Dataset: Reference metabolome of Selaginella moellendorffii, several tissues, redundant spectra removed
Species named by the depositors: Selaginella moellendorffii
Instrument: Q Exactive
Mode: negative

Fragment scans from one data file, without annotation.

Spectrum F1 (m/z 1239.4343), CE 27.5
mass  relative abundance [%]
150.032  16
153.055  8
165.055  55
182.022  27
195.066  20
197.045  62
239.055  4
345.099  5
393.118  7
555.172  100

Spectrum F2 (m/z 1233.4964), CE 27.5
mass  relative abundance [%]
154.087  14
199.088  5
239.119  43
308.176  8
333.148  4
336.209  5
362.187  81
363.195  6
380.198  36
605.263  7
635.272  100
636.275  8
637.281  6

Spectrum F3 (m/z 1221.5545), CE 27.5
mass  relative abundance [%]
148.040  11
161.048  24
175.051  30
202.088  6
203.046  12
216.067  5
232.085  7
233.093  29
244.098  52
287.104  8
305.114  7
468.177  24
605.261  18
635.272  100

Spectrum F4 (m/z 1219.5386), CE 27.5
mass  relative abundance [%]
148.040  10
161.048  25
175.051  34
202.087  7
203.047  14
232.085  8
233.093  28
244.098  57
245.093  7
287.104  9
305.114  7
468.177  26
605.262  19
635.273  100

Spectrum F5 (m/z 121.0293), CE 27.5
mass  relative abundance [%]
50.073  1
58.151  1
85.994  1
90.336  1
121.029  100

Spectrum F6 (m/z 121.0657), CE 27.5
mass  relative abundance [%]
93.034  1
121.066  100

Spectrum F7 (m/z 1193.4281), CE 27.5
mass  relative abundance [%]
164.048  4
165.056  12
166.063  7
208.038  16
209.044  5
223.061  42
224.068  30
225.077  87
239.092  69
249.077  5
433.150  7
435.166  26
595.203  11
597.219  100

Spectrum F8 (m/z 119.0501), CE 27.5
mass  relative abundance [%]
76.176  1
88.895  1
93.035  1
119.050  100

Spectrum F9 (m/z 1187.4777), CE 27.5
mass  relative abundance [%]
148.040  13
150.056  5
161.048  26
175.051  30
203.046  12
232.085  7
233.093  28
244.098  53
287.104  8
305.114  7
468.177  25
507.209  7
605.262  21
635.273  100

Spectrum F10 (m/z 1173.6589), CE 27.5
mass  relative abundance [%]
119.050  8
155.082  5
163.040  9
180.066  38
189.067  6
243.114  7
266.118  7
275.213  7
327.136  7
329.166  8
500.276  16
554.230  100
613.309  4
1055.517  25

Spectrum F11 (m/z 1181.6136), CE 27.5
mass  relative abundance [%]
148.040  10
150.056  6
161.048  25
175.051  32
203.046  11
232.085  8
233.093  29
244.098  50
245.092  6
287.105  8
305.114  8
468.177  30
605.261  18
635.272  100

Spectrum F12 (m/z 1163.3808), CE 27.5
mass  relative abundance [%]
149.024  6
150.032  17
164.048  19
165.055  58
179.071  9
195.066  18
208.038  41
223.061  69
419.135  11
581.188  100

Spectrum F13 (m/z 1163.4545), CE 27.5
mass  relative abundance [%]
101.025  5
188.884  4
341.104  18
344.127  35
356.125  26
359.150  75
371.150  47
373.130  8
373.188  7
389.162  47
403.141  5
551.217  6
565.192  8
611.235  100

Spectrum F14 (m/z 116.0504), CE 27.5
mass  relative abundance [%]
74.025  7
116.050  100

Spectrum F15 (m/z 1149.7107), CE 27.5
mass  relative abundance [%]
99.063  4
241.728  6
289.263  5
305.248  100
530.321  46
604.363  21
607.911  6
642.390  5
928.731  6

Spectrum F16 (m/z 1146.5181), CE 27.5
mass  relative abundance [%]
118.066  13
147.046  6
151.040  11
164.072  7
245.105  5
444.162  6
446.245  100
447.181  5
459.183  8
477.193  12
489.190  7
507.203  10
537.213  41
1146.518  33

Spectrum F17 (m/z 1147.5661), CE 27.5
mass  relative abundance [%]
146.061  6
163.040  5
180.066  15
189.067  6
200.060  7
248.108  4
273.101  6
286.112  7
291.114  8
377.166  13
421.155  5
471.240  14
602.230  100
661.305  8

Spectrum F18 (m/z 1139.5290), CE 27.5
mass  relative abundance [%]
148.040  10
150.056  5
161.048  20
175.051  29
202.087  5
203.046  8
232.085  8
233.093  29
244.098  48
287.103  7
305.115  7
468.177  16
605.262  16
635.273  100

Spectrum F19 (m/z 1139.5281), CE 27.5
mass  relative abundance [%]
148.040  12
161.048  31
175.051  39
203.046  14
232.085  9
233.093  36
244.098  64
245.096  8
287.104  9
468.177  25
605.262  18
635.272  100
636.276  14
637.281  14

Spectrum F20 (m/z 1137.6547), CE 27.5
mass  relative abundance [%]
152.996  11
255.233  100
483.273  60

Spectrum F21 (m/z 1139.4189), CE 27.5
mass  relative abundance [%]
135.045  21
161.024  59
179.035  77
239.119  6
323.077  3
341.087  68
362.187  17
380.198  7
1109.403  4
1139.419  100

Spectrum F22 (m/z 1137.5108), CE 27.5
mass  relative abundance [%]
148.040  14
150.056  7
161.048  25
175.051  35
203.046  13
232.085  10
233.093  33
244.098  60
287.104  9
305.114  8
468.177  26
605.262  19
635.272  100
637.279  8

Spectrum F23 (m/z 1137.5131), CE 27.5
mass  relative abundance [%]
148.040  12
150.056  6
161.048  25
175.051  32
202.088  6
203.046  12
232.085  8
233.093  31
244.098  57
287.104  8
305.114  8
468.177  27
605.262  17
635.272  100

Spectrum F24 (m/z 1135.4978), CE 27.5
mass  relative abundance [%]
148.040  11
161.048  23
175.051  27
202.089  6
203.046  11
232.085  6
233.093  28
244.098  60
245.092  5
287.105  9
305.114  9
468.177  20
605.262  15
635.273  100

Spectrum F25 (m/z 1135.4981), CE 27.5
mass  relative abundance [%]
148.040  11
161.048  23
175.051  28
203.046  10
232.085  8
233.093  27
244.098  53
245.093  5
286.097  4
287.104  7
305.114  7
468.177  24
605.262  18
635.272  100

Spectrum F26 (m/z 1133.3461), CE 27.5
mass  relative abundance [%]
149.024  7
164.048  20
179.071  10
193.013  5
195.066  7
208.038  61
223.061  100
611.198  8
637.214  47
799.267  34

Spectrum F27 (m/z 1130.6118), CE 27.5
mass  relative abundance [%]
161.024  6
341.103  14
355.082  11
358.106  36
370.106  50
371.111  6
373.129  79
374.132  6
385.129  26
403.140  17
565.193  100
566.197  9

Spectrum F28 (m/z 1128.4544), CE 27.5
mass  relative abundance [%]
156.082  10
172.077  19
200.072  19
202.051  46
262.072  100
297.114  8
337.072  12
352.095  8
353.067  12
368.092  7
371.112  10
383.114  15
384.116  8
563.179  11

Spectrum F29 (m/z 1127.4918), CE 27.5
mass  relative abundance [%]
148.040  12
161.048  25
175.051  30
203.046  11
232.085  7
233.093  27
244.098  54
245.092  5
287.104  7
305.115  6
468.177  24
507.209  7
605.262  18
635.273  100

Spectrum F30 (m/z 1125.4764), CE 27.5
mass  relative abundance [%]
148.040  11
161.048  24
175.051  25
203.046  11
216.067  6
232.085  8
233.093  22
244.098  59
245.093  5
287.105  6
305.115  7
486.189  21
623.272  17
653.283  100

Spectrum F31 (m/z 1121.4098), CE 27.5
mass  relative abundance [%]
135.045  24
161.024  69
179.035  90
239.119  8
244.098  5
308.178  4
323.078  4
341.088  67
362.188  20
380.198  8
635.274  7
1091.396  6
1121.409  100

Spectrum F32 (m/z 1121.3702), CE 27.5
mass  relative abundance [%]
123.045  8
149.024  9
150.032  17
152.012  16
164.048  22
165.055  60
167.035  100
179.071  12
195.066  16
208.037  45
223.061  66
419.135  33
539.177  50
581.188  83

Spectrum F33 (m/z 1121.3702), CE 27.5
mass  relative abundance [%]
123.045  8
149.024  9
150.032  17
152.012  16
164.048  22
165.055  60
167.035  100
179.071  12
195.066  16
208.037  45
223.061  66
419.135  33
539.177  50
581.188  83

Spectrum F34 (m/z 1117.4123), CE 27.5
mass  relative abundance [%]
161.024  6
299.092  5
313.108  5
325.108  4
326.116  5
341.103  16
355.082  12
358.106  41
370.106  56
373.129  76
385.130  25
403.140  19
565.193  100

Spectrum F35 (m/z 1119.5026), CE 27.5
mass  relative abundance [%]
148.040  12
161.048  21
175.051  32
202.088  7
203.046  12
232.086  8
233.093  30
244.098  54
245.093  6
287.104  8
305.114  6
468.178  28
605.261  19
635.273  100

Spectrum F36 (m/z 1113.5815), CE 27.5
mass  relative abundance [%]
146.061  10
163.040  6
180.066  23
189.067  6
191.083  4
209.072  6
252.126  5
257.129  11
266.118  8
343.182  16
387.172  5
471.240  10
568.245  100
627.319  10

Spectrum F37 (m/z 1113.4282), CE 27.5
mass  relative abundance [%]
119.050  83
163.040  100
325.093  32
625.279  9
787.330  33

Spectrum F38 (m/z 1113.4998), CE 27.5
mass  relative abundance [%]
78.986  1
79.957  4
80.965  13
94.981  4
101.024  2
125.024  1
134.975  2
148.991  2
152.986  4
164.986  10
206.997  2
225.007  26
609.330  13
1113.499  100

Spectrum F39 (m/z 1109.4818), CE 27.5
mass  relative abundance [%]
148.040  10
161.048  25
175.051  32
203.046  12
232.085  9
233.093  29
244.098  51
245.094  6
287.104  5
305.115  8
370.177  5
468.177  22
605.263  15
635.273  100

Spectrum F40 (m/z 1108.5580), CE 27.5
mass  relative abundance [%]
146.061  6
180.067  12
189.067  6
200.059  6
291.114  8
377.166  15
432.229  11
602.230  100
617.281  10
661.307  10

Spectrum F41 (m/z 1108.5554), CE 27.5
mass  relative abundance [%]
119.050  5
146.061  7
163.040  5
180.067  14
189.067  7
200.059  9
273.103  6
286.111  7
291.114  8
377.166  12
421.156  5
432.229  14
602.230  100
661.304  9

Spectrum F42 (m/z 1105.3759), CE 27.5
mass  relative abundance [%]
138.032  4
153.055  7
182.022  23
196.038  5
197.045  100
211.061  9
239.056  7
343.119  4
407.135  5
535.182  5
569.188  65

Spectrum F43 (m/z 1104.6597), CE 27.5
mass  relative abundance [%]
105.034  5
119.050  26
149.024  44
183.081  5
225.092  10
227.071  5
269.082  100
313.072  45

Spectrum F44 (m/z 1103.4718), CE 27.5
mass  relative abundance [%]
148.040  15
161.049  25
175.051  36
202.087  5
203.046  14
232.085  14
233.093  24
244.098  65
245.093  4
287.104  12
305.114  10
468.176  29
605.263  21
635.273  100

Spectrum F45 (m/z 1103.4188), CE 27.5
mass  relative abundance [%]
150.032  12
153.055  9
165.055  64
182.022  26
195.066  20
197.045  64
239.056  5
345.098  5
393.119  7
555.172  100

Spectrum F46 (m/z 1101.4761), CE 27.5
mass  relative abundance [%]
148.040  12
150.056  6
161.048  27
175.051  32
203.046  12
232.085  9
233.093  29
244.098  55
269.045  21
287.104  7
305.114  7
468.177  27
605.263  19
635.273  100

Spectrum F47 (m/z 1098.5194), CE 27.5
mass  relative abundance [%]
148.040  9
161.048  18
175.051  23
202.087  5
203.046  10
232.086  8
233.093  25
244.098  46
245.093  6
287.103  5
305.114  6
468.178  22
605.262  18
635.273  100

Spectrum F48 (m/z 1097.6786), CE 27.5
mass  relative abundance [%]
279.233  100
504.310  41
578.347  23

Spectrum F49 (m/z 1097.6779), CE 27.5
mass  relative abundance [%]
78.959  5
224.069  8
279.233  100
504.310  48
578.347  18

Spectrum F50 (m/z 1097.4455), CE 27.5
mass  relative abundance [%]
148.040  7
161.048  14
175.051  18
203.046  8
215.082  6
216.066  5
232.084  7
233.093  17
244.098  42
305.114  5
442.199  7
486.188  16
623.273  12
653.283  100

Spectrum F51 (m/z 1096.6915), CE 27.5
mass  relative abundance [%]
281.248  100
303.233  7
506.323  34
580.362  17

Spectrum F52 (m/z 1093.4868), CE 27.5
mass  relative abundance [%]
148.040  11
150.056  7
161.048  31
175.051  36
203.046  12
232.085  9
233.093  30
244.098  59
287.105  9
305.114  6
468.177  29
501.250  13
605.261  20
635.272  100

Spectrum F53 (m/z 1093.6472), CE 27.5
mass  relative abundance [%]
277.217  100
502.294  52
576.332  21

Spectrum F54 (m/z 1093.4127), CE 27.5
mass  relative abundance [%]
108.022  15
123.045  13
152.011  48
167.035  100
539.177  60

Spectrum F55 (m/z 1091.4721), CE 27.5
mass  relative abundance [%]
148.040  13
161.048  30
175.051  32
202.088  6
203.046  14
216.066  6
232.085  9
233.093  31
244.098  60
287.104  7
305.114  8
468.177  28
605.262  21
635.273  100

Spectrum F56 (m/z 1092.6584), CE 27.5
mass  relative abundance [%]
277.216  4
279.233  100
504.310  36
578.348  18

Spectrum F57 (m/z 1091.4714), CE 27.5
mass  relative abundance [%]
148.041  12
150.056  7
161.048  25
175.051  29
203.046  12
232.085  9
233.093  29
244.098  52
245.092  5
287.104  7
305.114  5
468.178  28
605.263  18
635.273  100

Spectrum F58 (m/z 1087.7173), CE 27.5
mass  relative abundance [%]
134.061  13
223.145  9
245.129  6
247.145  56
342.145  16
358.213  12
385.200  8
499.329  100
514.289  6
573.367  36

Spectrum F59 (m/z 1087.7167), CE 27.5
mass  relative abundance [%]
134.061  14
223.145  8
245.129  4
247.145  51
273.123  4
342.146  12
358.214  11
385.203  7
499.329  100
514.293  6
573.366  40

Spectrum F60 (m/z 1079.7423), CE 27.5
mass  relative abundance [%]
113.080  1
130.088  1
179.026  1
225.160  1
226.163  1
269.083  1
338.246  1
1018.760  1
1019.758  13
1079.744  100

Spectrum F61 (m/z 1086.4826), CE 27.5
mass  relative abundance [%]
135.045  86
161.024  18
239.119  5
291.171  8
308.199  19
332.162  13
334.177  45
360.172  11
362.187  50
373.155  5
669.378  9
1012.487  7
1056.471  54
1086.483  100

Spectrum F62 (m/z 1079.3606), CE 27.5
mass  relative abundance [%]
108.022  15
123.045  14
152.011  48
167.035  100
539.177  61

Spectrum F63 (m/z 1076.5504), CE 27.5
mass  relative abundance [%]
147.045  6
164.072  7
180.067  13
327.136  6
447.216  39
448.223  5
462.240  100
554.230  59
1016.746  5
1017.476  12

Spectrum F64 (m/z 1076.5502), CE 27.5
mass  relative abundance [%]
147.045  4
164.072  7
180.067  13
245.106  6
266.118  4
327.135  5
329.167  4
447.217  37
448.225  5
462.240  100
554.230  60
1017.479  10

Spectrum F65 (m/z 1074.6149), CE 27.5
mass  relative abundance [%]
80.965  14
94.981  5
152.985  4
164.986  9
225.007  23
255.233  4
279.233  16
280.236  7
505.312  5
555.284  100

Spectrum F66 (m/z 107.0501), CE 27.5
mass  relative abundance [%]
95.050  1
107.050  100

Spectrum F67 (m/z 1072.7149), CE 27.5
mass  relative abundance [%]
253.093  6
279.233  100
497.313  12
515.323  19

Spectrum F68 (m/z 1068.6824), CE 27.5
mass  relative abundance [%]
253.093  9
277.217  100
279.231  9
495.297  12
513.308  20

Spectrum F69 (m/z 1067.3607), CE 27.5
mass  relative abundance [%]
325.072  5
353.067  54
365.066  5
383.078  46
425.090  6
443.100  6
473.111  7
503.123  5
563.141  100

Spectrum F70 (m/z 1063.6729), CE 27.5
mass  relative abundance [%]
134.061  16
223.144  7
247.145  60
273.125  4
342.146  18
358.215  18
385.199  9
490.247  9
499.329  100
549.321  36

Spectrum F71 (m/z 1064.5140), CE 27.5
mass  relative abundance [%]
136.077  9
199.088  6
239.119  43
308.177  16
336.208  6
362.187  62
380.198  45
406.175  5
587.253  9
617.262  100

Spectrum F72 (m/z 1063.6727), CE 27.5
mass  relative abundance [%]
134.061  13
223.145  9
247.145  66
342.147  17
358.214  17
385.201  11
490.249  10
499.329  100
549.321  36

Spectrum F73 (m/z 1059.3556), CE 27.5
mass  relative abundance [%]
93.034  28
137.024  100
299.077  36

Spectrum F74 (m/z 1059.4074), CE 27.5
mass  relative abundance [%]
153.092  8
165.055  8
271.098  52
283.098  11
285.113  6
301.108  29
313.108  18
325.108  10
343.119  20
345.132  10
357.135  15
375.145  95
521.188  20
537.198  100

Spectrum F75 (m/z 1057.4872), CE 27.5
mass  relative abundance [%]
164.108  4
208.098  7
215.083  35
233.093  22
241.098  23
243.114  5
255.114  7
259.108  6
285.089  5
303.099  12
362.187  5
442.197  7
635.273  100

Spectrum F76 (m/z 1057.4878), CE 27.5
mass  relative abundance [%]
148.040  11
150.056  5
161.048  24
175.051  30
202.088  5
203.046  12
232.085  9
233.093  28
244.098  51
245.093  6
287.104  7
468.177  27
605.262  19
635.273  100

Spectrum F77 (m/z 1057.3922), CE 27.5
mass  relative abundance [%]
148.053  7
160.053  6
162.032  4
163.040  11
204.043  5
205.050  4
284.104  5
296.105  8
299.129  24
311.129  16
329.139  42
355.118  4
373.129  100

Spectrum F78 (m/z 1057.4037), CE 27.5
mass  relative abundance [%]
93.034  11
137.024  5
211.076  19
223.076  19
255.066  100
267.066  79
285.077  11
285.161  5
447.130  65

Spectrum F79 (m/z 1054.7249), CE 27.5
mass  relative abundance [%]
225.161  2
338.243  1
535.495  1
593.437  1
1054.727  100

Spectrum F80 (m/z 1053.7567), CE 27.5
mass  relative abundance [%]
83.014  13
157.050  9
175.061  31
193.071  6
279.233  100
281.249  9
437.290  11
455.301  25
482.351  5
497.312  96
556.386  26

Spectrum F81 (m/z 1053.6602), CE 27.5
mass  relative abundance [%]
156.082  9
172.077  22
200.072  19
202.051  46
218.082  5
262.072  100

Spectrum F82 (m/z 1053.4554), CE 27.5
mass  relative abundance [%]
148.040  11
150.056  5
161.048  22
175.051  26
203.046  11
232.085  7
233.093  27
244.098  46
245.092  5
287.103  6
305.114  6
468.177  28
605.263  18
635.272  100

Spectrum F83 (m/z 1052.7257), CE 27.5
mass  relative abundance [%]
225.161  1
1016.754  1
1052.726  100

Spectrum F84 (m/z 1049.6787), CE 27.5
mass  relative abundance [%]
78.959  5
224.069  8
255.233  100
480.309  39
554.346  19

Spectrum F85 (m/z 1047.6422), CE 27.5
mass  relative abundance [%]
178.834  4
210.180  4
305.249  100
341.404  4
502.294  75

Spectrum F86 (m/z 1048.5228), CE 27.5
mass  relative abundance [%]
147.045  4
164.072  5
245.106  4
447.217  43
462.240  100
1048.509  10

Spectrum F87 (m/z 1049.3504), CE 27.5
mass  relative abundance [%]
137.025  5
166.027  7
178.027  9
179.034  5
181.014  6
196.038  10
198.017  4
228.027  8
317.103  10
329.103  8
347.114  100
359.112  9
377.124  92
539.177  6

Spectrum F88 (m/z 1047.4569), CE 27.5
mass  relative abundance [%]
249.124  100
362.188  19
380.198  4
406.176  5
1047.456  43

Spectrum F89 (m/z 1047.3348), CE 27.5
mass  relative abundance [%]
108.021  5
123.045  9
152.011  15
167.035  100
181.051  5
209.045  6
377.124  9
539.177  50

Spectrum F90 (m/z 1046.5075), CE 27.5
mass  relative abundance [%]
147.045  4
164.071  8
245.106  5
447.217  39
462.240  100
1046.506  10

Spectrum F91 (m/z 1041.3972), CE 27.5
mass  relative abundance [%]
331.121  4
371.149  11
488.185  12
639.259  8
657.269  16
717.292  100
879.342  50
1041.412  4
